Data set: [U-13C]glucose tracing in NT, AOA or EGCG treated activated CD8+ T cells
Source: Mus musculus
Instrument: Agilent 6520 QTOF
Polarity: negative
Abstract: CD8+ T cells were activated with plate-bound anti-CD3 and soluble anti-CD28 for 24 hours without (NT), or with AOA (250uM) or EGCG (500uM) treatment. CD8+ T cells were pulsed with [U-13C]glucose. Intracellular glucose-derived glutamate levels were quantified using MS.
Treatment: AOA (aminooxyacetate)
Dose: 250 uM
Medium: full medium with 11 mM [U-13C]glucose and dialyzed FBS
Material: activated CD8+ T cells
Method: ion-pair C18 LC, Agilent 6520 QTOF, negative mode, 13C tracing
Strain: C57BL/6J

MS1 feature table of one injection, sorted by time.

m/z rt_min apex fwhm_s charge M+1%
909.676 6.43 3.1e3 2 1 27
849.697 6.43 3.1e3 2 - -
920.667 6.43 2.8e3 3 - -
969.654 6.43 2.5e3 2 - -
467.837 6.43 2.4e3 4 - -
1100.606 6.43 2.3e3 2 - -
991.638 6.43 2.2e3 2 - -
1040.628 6.43 2.1e3 2 - -
1062.610 6.43 1.7e3 3 - -
1093.283 6.43 1.4e3 1 - -
940.662 6.43 1.4e3 1 - -
1111.599 6.43 1.4e3 2 - -
886.018 6.43 1.3e3 2 - -
998.654 6.43 1.3e3 2 - -
1013.309 6.43 1.2e3 1 - -
1242.547 6.43 1.2e3 1 - -
926.003 6.43 1.2e3 2 - -
947.992 6.43 1.1e3 2 - -
778.726 6.44 4.1e3 2 - -
827.715 6.44 4.1e3 2 - -
887.694 6.44 4.1e3 2 - -
947.673 6.44 3.5e3 3 - -
1078.624 6.44 3.4e3 2 - -
1007.648 6.44 3.0e3 3 1 30
1018.643 6.44 2.7e3 2 - -
1029.636 6.44 2.4e3 2 - -
1089.614 6.44 2.0e3 2 - -
1198.581 6.44 1.8e3 1 - -
911.350 6.44 1.6e3 1 - -
1138.601 6.44 1.6e3 2 - -
878.693 6.44 1.5e3 2 - -
871.361 6.44 1.5e3 2 - -
458.848 6.44 1.5e3 2 - -
697.769 6.44 1.4e3 3 - -
1005.977 6.44 1.3e3 1 - -
1149.594 6.44 1.3e3 2 - -
991.325 6.44 1.3e3 2 - -
831.377 6.44 1.2e3 2 - -
798.717 6.44 1.2e3 2 - -
1007.655 6.44 3.4e3 3 1 27
